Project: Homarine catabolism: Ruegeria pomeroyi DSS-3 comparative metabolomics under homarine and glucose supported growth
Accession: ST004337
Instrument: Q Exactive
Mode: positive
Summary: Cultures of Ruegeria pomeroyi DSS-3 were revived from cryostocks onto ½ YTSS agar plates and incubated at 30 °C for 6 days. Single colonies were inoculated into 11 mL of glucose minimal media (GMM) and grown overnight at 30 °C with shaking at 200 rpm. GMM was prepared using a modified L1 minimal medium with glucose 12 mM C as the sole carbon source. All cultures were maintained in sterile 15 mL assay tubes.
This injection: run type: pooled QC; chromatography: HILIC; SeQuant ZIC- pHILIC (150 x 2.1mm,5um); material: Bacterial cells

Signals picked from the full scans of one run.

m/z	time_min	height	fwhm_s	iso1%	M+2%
166.086	2.23	6.1e4	9	-	-
203.139	2.23	6.1e4	8	-	-
145.097	2.23	5.2e4	10	-	-
250.129	2.23	5.2e4	5	-	-
268.139	2.23	5.0e4	5	-	-
299.163	2.23	5.0e4	7	-	-
193.102	2.23	4.8e4	4	-	-
183.113	2.23	4.3e4	4	-	-
155.107	2.23	4.2e4	7	-	-
134.090	2.23	4.0e4	10	-	-
233.102	2.23	3.7e4	5	-	-
203.092	2.23	3.7e4	6	-	-
231.134	2.23	3.7e4	5	-	-
215.139	2.23	3.4e4	9	-	-
144.102	2.23	3.2e4	20	-	-
155.070	2.23	3.2e4	6	-	-
200.128	2.23	3.1e4	32	-	-
384.186	2.23	3.0e4	4	-	-
115.050	2.23	2.9e4	39	-	-
120.081	2.23	2.9e4	31	-	-
165.139	2.23	2.8e4	14	-	-
246.134	2.23	2.7e4	9	-	-
183.102	2.23	2.5e4	27	-	-
336.166	2.23	2.4e4	5	-	-
218.139	2.23	2.4e4	8	-	-
890.342	2.23	2.4e4	8	-	-
111.081	2.23	2.3e4	13	-	-
298.186	2.23	2.3e4	13	-	-
127.050	2.23	2.2e4	13	-	-
345.116	2.23	2.1e4	5	-	-
147.055	2.23	1.9e4	13	-	-
160.097	2.23	1.8e4	36	-	-
258.279	2.23	1.6e4	55	-	-
872.333	2.25	1.7e5	7	43	-
315.191	2.25	1.7e5	5	-	-
192.096	2.25	1.6e5	5	-	-
450.249	2.25	1.5e5	4	-	-
188.128	2.25	1.3e5	4	-	-
342.176	2.25	1.3e5	7	-	-
359.243	2.25	1.1e5	5	-	-
292.139	2.25	1.0e5	5	-	-
172.097	2.25	1.0e5	7	-	-
191.111	2.25	7.7e4	30	-	-
445.183	2.25	7.5e4	5	34	-
874.347	2.25	7.4e4	7	39	-
186.112	2.25	7.0e4	6	-	-
223.118	2.25	6.8e4	5	-	-
205.108	2.25	6.4e4	4	-	-
313.177	2.25	5.6e4	9	-	-
417.248	2.25	5.2e4	4	-	-
125.107	2.25	4.9e4	63	-	-
446.191	2.25	4.6e4	3	-	-
316.285	2.25	4.4e4	13	-	-
142.086	2.25	4.0e4	18	-	-
400.244	2.25	3.9e4	24	-	-
290.122	2.25	3.8e4	5	-	-
198.113	2.25	3.7e4	8	-	-
610.228	2.25	3.7e4	4	-	-
330.264	2.25	3.7e4	7	-	-
86.097	2.25	3.4e4	17	-	-
82.066	2.25	3.2e4	18	-	-
199.169	2.25	3.2e4	17	-	-
226.854	2.25	3.1e4	5	-	-
109.065	2.25	3.1e4	7	-	-
244.118	2.25	2.8e4	8	-	-
231.123	2.25	2.5e4	8	-	-
225.123	2.25	2.5e4	9	-	-
585.287	2.25	2.4e4	10	-	-
102.055	2.25	2.2e4	7	-	-
302.196	2.25	2.1e4	8	-	-
240.170	2.25	2.1e4	12	-	-
122.060	2.25	1.9e4	8	-	-
144.066	2.26	5.5e4	87	-	-
158.081	2.26	4.4e4	12	-	-
131.118	2.26	2.0e4	17	-	-
154.086	2.28	5.7e4	9	-	-
315.301	2.28	5.4e4	35	-	-
206.139	2.28	4.3e4	7	-	-
225.207	2.29	1.1e5	70	-	-
193.095	2.29	3.8e4	62	-	-
155.034	2.29	3.3e4	6	-	-
423.183	2.29	2.1e4	11	-	-
257.063	2.29	2.1e4	11	-	-
166.050	2.31	2.5e4	35	-	-
279.045	2.31	2.2e4	8	-	-
107.967	2.31	1.9e4	16	-	-
432.237	2.31	1.9e4	5	-	-
367.094	2.31	1.6e4	26	-	-
128.954	2.32	7.5e4	45	-	-
139.050	2.32	3.8e4	11	-	-
76.076	2.32	3.3e4	11	-	-
144.927	2.32	2.6e4	32	-	-
270.315	2.32	2.3e4	13	-	-
133.063	2.34	2.3e4	10	-	-
164.067	2.34	2.0e4	44	-	-
131.082	2.34	1.7e4	4	-	-
60.067	2.36	1.6e4	6	-	-
139.018	2.37	5.0e4	30	-	-
226.128	2.37	3.2e4	11	-	-
89.108	2.39	2.4e4	73	-	-
209.102	2.40	8.0e4	10	-	-
257.150	2.42	1.8e4	22	-	-
218.936	2.42	1.6e4	45	-	-
405.199	2.45	1.8e4	145	-	-
185.128	2.48	2.3e4	54	-	-
222.112	2.48	1.8e4	43	-	-
62.061	2.50	2.0e5	151	-	-
141.113	2.50	1.9e5	276	-	-
276.108	2.50	1.6e5	12	11	-
95.024	2.50	1.4e5	18	-	-
106.087	2.50	1.3e5	373	-	-
298.097	2.50	1.2e5	24	-	-
60.058	2.50	8.4e4	61	-	-
230.248	2.50	7.3e4	108	-	-
139.050	2.50	5.8e4	26	-	-
62.982	2.50	4.5e4	44	-	-
383.400	2.50	3.9e4	4	-	-
121.040	2.50	3.0e4	26	-	-
170.970	2.50	3.0e4	18	-	-
199.180	2.50	2.6e4	34	-	-
123.041	2.50	2.4e4	22	-	-
226.211	2.50	2.2e4	18	-	-
191.164	2.50	2.1e4	12	-	-
132.056	2.50	2.0e4	33	-	-
478.865	2.50	1.9e4	29	-	-
218.212	2.50	1.8e4	28	-	-
245.095	2.50	1.7e4	17	-	-
122.060	2.50	1.7e4	36	-	-
321.165	2.51	2.0e4	12	-	-
244.191	2.51	1.7e4	8	-	-
96.045	2.53	1.2e5	16	-	-
127.073	2.53	6.8e4	85	-	-
141.047	2.55	1.6e4	79	-	-
137.082	2.59	6.4e4	5	-	-
125.082	2.59	6.0e4	32	-	-
98.072	2.61	1.9e5	5	-	-
89.072	2.61	5.4e4	22	-	-
154.097	2.61	2.3e4	6	-	-
278.903	2.66	2.6e4	30	-	-
86.061	2.80	1.9e5	9	-	-
151.091	2.80	2.9e4	26	-	-
139.050	2.83	3.7e4	6	-	-
133.063	2.83	2.2e4	8	-	-
124.087	2.85	4.0e4	8	-	-
115.069	2.85	2.4e4	17	-	-
97.040	2.88	8.0e4	24	-	-
259.148	2.93	1.9e4	44	-	-
100.076	2.94	1.6e5	22	-	-
142.117	2.94	1.7e4	45	-	-
367.332	2.94	1.6e4	45	-	-
272.258	2.97	1.6e4	43	-	-
133.063	2.99	2.0e4	10	-	-
438.379	2.99	1.8e4	181	-	-
334.310	2.99	1.6e4	87	-	-
278.203	3.01	1.7e4	143	-	-
86.061	3.02	2.2e5	122	-	-
140.082	3.02	1.9e5	4	-	-
97.076	3.02	1.8e5	4	-	-
110.072	3.02	1.7e5	4	-	-
122.071	3.02	1.2e5	4	-	-
137.082	3.02	1.2e5	3	-	-
103.087	3.02	1.1e5	4	-	-
125.082	3.02	1.1e5	9	-	-
69.045	3.02	1.0e5	15	-	-
117.066	3.02	8.9e4	4	-	-
84.056	3.02	8.5e4	4	-	-
167.093	3.02	7.9e4	13	-	-
89.072	3.02	7.9e4	4	-	-
128.082	3.02	7.7e4	4	-	-
136.087	3.02	7.5e4	4	-	-
154.098	3.02	7.3e4	6	-	-
145.097	3.02	6.4e4	4	-	-
155.093	3.02	6.0e4	5	-	-
170.092	3.02	5.9e4	5	-	-
115.087	3.02	5.5e4	4	-	-
139.097	3.02	5.5e4	4	-	-
169.108	3.02	5.4e4	9	-	-
156.077	3.02	5.0e4	8	-	-
149.082	3.02	4.7e4	6	-	-
123.067	3.02	4.6e4	6	-	-
152.082	3.02	4.5e4	6	-	-
168.096	3.02	3.3e4	28	-	-
150.103	3.02	3.1e4	10	-	-
148.087	3.02	2.7e4	15	-	-
108.056	3.02	2.6e4	15	-	-
157.097	3.02	2.4e4	11	-	-
100.087	3.02	2.2e4	11	-	-
129.102	3.02	1.8e4	9	-	-
350.326	3.02	1.8e4	54	-	-
188.958	3.04	1.4e5	47	-	-
235.081	3.04	5.7e4	30	-	-
317.192	3.04	1.8e4	31	-	-
127.073	3.05	5.2e4	16	-	-
236.073	3.08	4.3e4	25	-	-
332.162	3.08	1.7e4	65	-	-
131.075	3.10	9.5e4	14	-	-
80.948	3.10	1.9e4	33	-	-
153.057	3.12	2.8e4	16	-	-
147.931	3.12	2.1e4	42	-	-
275.103	3.12	1.8e4	33	-	-
175.039	3.13	9.0e4	19	-	-
216.066	3.13	6.5e4	20	-	-
133.063	3.13	1.9e4	9	-	-
140.011	3.13	1.8e4	83	-	-
190.957	3.18	1.3e5	43	-	-
188.032	3.18	2.3e4	126	-	-
100.113	3.20	1.4e5	60	-	-
165.147	3.20	2.1e4	54	-	-
100.076	3.21	1.4e5	17	-	-
127.073	3.21	5.1e4	26	-	-
139.050	3.23	4.3e4	28	-	-
87.064	3.23	1.7e4	25	-	-
110.072	3.24	1.8e5	4	-	-
124.087	3.24	1.7e5	4	-	-
122.072	3.24	1.7e5	4	-	-
103.087	3.24	1.5e5	4	-	-
85.077	3.24	1.4e5	4	-	-
102.067	3.24	1.3e5	4	-	-
151.097	3.24	1.3e5	4	-	-
136.087	3.24	1.3e5	5	-	-
154.098	3.24	1.3e5	4	-	-
117.066	3.24	1.2e5	4	-	-
89.072	3.24	1.2e5	4	-	-
84.056	3.24	1.1e5	4	-	-
126.066	3.24	1.1e5	4	-	-
128.082	3.24	1.0e5	4	-	-
145.097	3.24	8.9e4	4	-	-
115.087	3.24	8.3e4	4	-	-
152.082	3.24	8.1e4	4	-	-
169.108	3.24	7.3e4	7	-	-
87.092	3.24	6.4e4	4	-	-
156.077	3.24	6.0e4	5	-	-
220.119	3.24	5.7e4	5	-	-
126.103	3.24	4.4e4	6	-	-
108.057	3.24	4.2e4	5	-	-
100.087	3.24	3.6e4	4	-	-
257.063	3.24	2.9e4	27	-	-
149.931	3.24	2.8e4	32	-	-
142.061	3.24	2.6e4	8	-	-
103.051	3.24	2.5e4	8	-	-
223.118	3.24	2.4e4	4	-	-
233.113	3.24	2.3e4	9	-	-
72.045	3.24	2.2e4	16	-	-
198.123	3.24	2.1e4	12	-	-
302.147	3.24	2.0e4	45	-	-
115.123	3.24	1.8e4	58	-	-
155.082	3.24	1.7e4	11	-	-
105.069	3.24	1.7e4	54	-	-
141.102	3.24	1.7e4	8	-	-
398.374	3.24	1.7e4	14	-	-
300.169	3.26	1.7e4	20	-	-
67.030	3.37	1.8e4	31	-	-
139.050	3.39	3.6e4	25	-	-
221.137	3.40	1.7e4	26	-	-
227.200	3.42	1.7e4	39	-	-
60.065	3.47	1.8e5	4	-	-
170.078	3.47	5.4e4	18	-	-
150.055	3.47	1.9e4	25	-	-
152.067	3.48	5.3e4	15	-	-
168.066	3.48	3.4e4	19	-	-
125.079	3.48	2.7e4	14	-	-
133.064	3.48	2.7e4	30	-	-
97.084	3.48	2.4e4	28	-	-
202.217	3.50	1.7e4	36	-	-
231.985	3.51	2.8e4	26	-	-
160.060	3.53	4.2e4	29	-	-
154.050	3.53	3.0e4	29	-	-
247.165	3.54	1.7e4	138	-	-
140.082	3.56	2.1e5	4	-	-
124.087	3.56	1.9e5	4	-	-
151.097	3.56	1.7e5	4	-	-
136.087	3.56	1.4e5	7	-	-
154.097	3.56	1.3e5	6	-	-
126.066	3.56	1.0e5	4	-	-
152.082	3.56	7.1e4	7	-	-
220.119	3.56	6.3e4	6	-	-
109.076	3.56	6.1e4	4	-	-
156.077	3.56	6.0e4	8	-	-
166.098	3.56	5.7e4	5	-	-
128.082	3.56	5.5e4	7	-	-
176.093	3.56	5.5e4	8	-	-
139.098	3.56	5.3e4	6	-	-
139.087	3.56	4.6e4	6	-	-
108.056	3.56	4.3e4	5	-	-
148.087	3.56	4.2e4	6	-	-
120.056	3.56	3.5e4	4	-	-
233.113	3.56	2.9e4	6	-	-
127.050	3.56	2.4e4	33	-	-
137.071	3.56	2.1e4	14	-	-
60.058	3.58	6.2e4	20	-	-
153.066	3.58	2.6e4	16	-	-
170.100	3.59	3.1e4	27	-	-
172.091	3.61	1.2e5	19	-	-
154.080	3.61	6.8e4	25	-	-
152.071	3.67	2.2e5	15	-	-
350.326	3.67	1.7e4	50	-	-
97.076	3.69	2.0e5	4	-	-
140.082	3.69	1.9e5	4	-	-
110.072	3.69	1.4e5	4	-	-
89.071	3.69	8.5e4	4	-	-
117.066	3.69	8.2e4	4	-	-
145.097	3.69	7.5e4	4	-	-
128.082	3.69	6.9e4	4	-	-
134.060	3.69	5.0e4	15	-	-
173.100	3.70	3.7e4	14	-	-
252.109	3.75	1.4e5	31	14	-
124.087	3.77	2.2e5	4	-	-
85.077	3.77	2.1e5	4	-	-
87.056	3.77	1.9e5	5	-	-
151.098	3.77	1.9e5	4	-	-
102.067	3.77	1.9e5	4	-	-
117.066	3.77	1.9e5	3	-	-
154.097	3.77	1.8e5	4	-	-
84.056	3.77	1.8e5	4	-	-
103.087	3.77	1.8e5	4	-	-
125.082	3.77	1.7e5	4	-	-
136.087	3.77	1.5e5	5	-	-
145.097	3.77	1.4e5	4	-	-
113.071	3.77	1.4e5	4	-	-
89.071	3.77	1.3e5	4	-	-
115.087	3.77	1.2e5	4	-	-
127.087	3.77	1.2e5	4	-	-
128.082	3.77	1.2e5	3	-	-
87.092	3.77	1.1e5	4	-	-
114.066	3.77	1.1e5	4	-	-
141.066	3.77	1.0e5	17	-	-
125.071	3.77	9.6e4	4	-	-
156.077	3.77	9.3e4	5	-	-
169.108	3.77	9.2e4	5	-	-
152.082	3.77	9.1e4	4	-	-
138.066	3.77	9.1e4	5	-	-
100.051	3.77	8.3e4	4	-	-
126.103	3.77	7.7e4	4	-	-
166.097	3.77	6.9e4	4	-	-
220.119	3.77	5.9e4	7	-	-
144.077	3.77	5.8e4	5	-	-
108.056	3.77	5.7e4	4	-	-
143.081	3.77	5.7e4	6	-	-
138.103	3.77	5.7e4	6	-	-
130.061	3.77	5.1e4	5	-	-
153.077	3.77	5.1e4	4	-	-
150.103	3.77	5.0e4	11	-	-
69.045	3.77	4.9e4	10	-	-
176.093	3.77	4.8e4	5	-	-
139.087	3.77	4.6e4	6	-	-
99.092	3.77	4.6e4	4	-	-
148.087	3.77	4.3e4	7	-	-
209.102	3.77	4.1e4	23	-	-
168.113	3.77	3.8e4	4	-	-
195.088	3.77	3.8e4	4	-	-
157.097	3.77	3.3e4	8	-	-
156.113	3.77	3.2e4	10	-	-
129.102	3.77	3.0e4	6	-	-
234.134	3.77	2.9e4	9	-	-
226.129	3.77	2.5e4	16	-	-
114.055	3.77	2.3e4	30	-	-
135.066	3.77	2.3e4	7	-	-
210.135	3.77	2.2e4	8	-	-
72.045	3.77	2.0e4	15	-	-
134.071	3.77	2.0e4	8	-	-
153.102	3.77	1.9e4	17	-	-
398.374	3.80	1.7e4	20	-	-
116.071	3.83	8.3e4	29	-	-
276.108	3.84	9.5e4	28	-	-
335.158	3.84	1.6e4	53	-	-
95.024	3.88	1.5e5	53	-	-
282.119	3.91	1.7e4	36	-	-
167.107	3.92	1.8e4	14	-	-
139.050	3.94	2.6e4	17	-	-
151.123	3.94	1.7e4	169	-	-
100.076	3.99	1.6e5	107	7	-
218.073	4.00	2.0e4	29	-	-
194.067	4.02	1.8e5	23	9	-
154.097	4.05	2.0e5	6	-	-
136.087	4.05	2.0e5	4	-	-
126.066	4.05	1.6e5	4	-	-
117.066	4.05	1.5e5	4	-	-
111.092	4.05	1.3e5	4	-	-
128.082	4.05	1.1e5	5	-	-
139.097	4.05	1.1e5	5	-	-
85.077	4.05	1.1e5	4	-	-
170.092	4.05	1.1e5	5	-	-
114.067	4.05	1.1e5	4	-	-
115.087	4.05	1.1e5	4	-	-
126.103	4.05	1.1e5	4	-	-
125.071	4.05	1.0e5	4	-	-
109.076	4.05	9.9e4	4	-	-
156.077	4.05	9.7e4	5	-	-
84.056	4.05	9.5e4	4	-	-
127.087	4.05	9.4e4	4	-	-
102.067	4.05	8.8e4	4	-	-
87.092	4.05	8.7e4	4	-	-
89.071	4.05	7.7e4	4	-	-
220.119	4.05	7.6e4	6	-	-
100.051	4.05	7.4e4	4	-	-
150.103	4.05	7.0e4	5	-	-
145.097	4.05	6.9e4	5	-	-
153.077	4.05	6.5e4	4	-	-
108.056	4.05	6.0e4	7	-	-
176.093	4.05	5.8e4	7	-	-
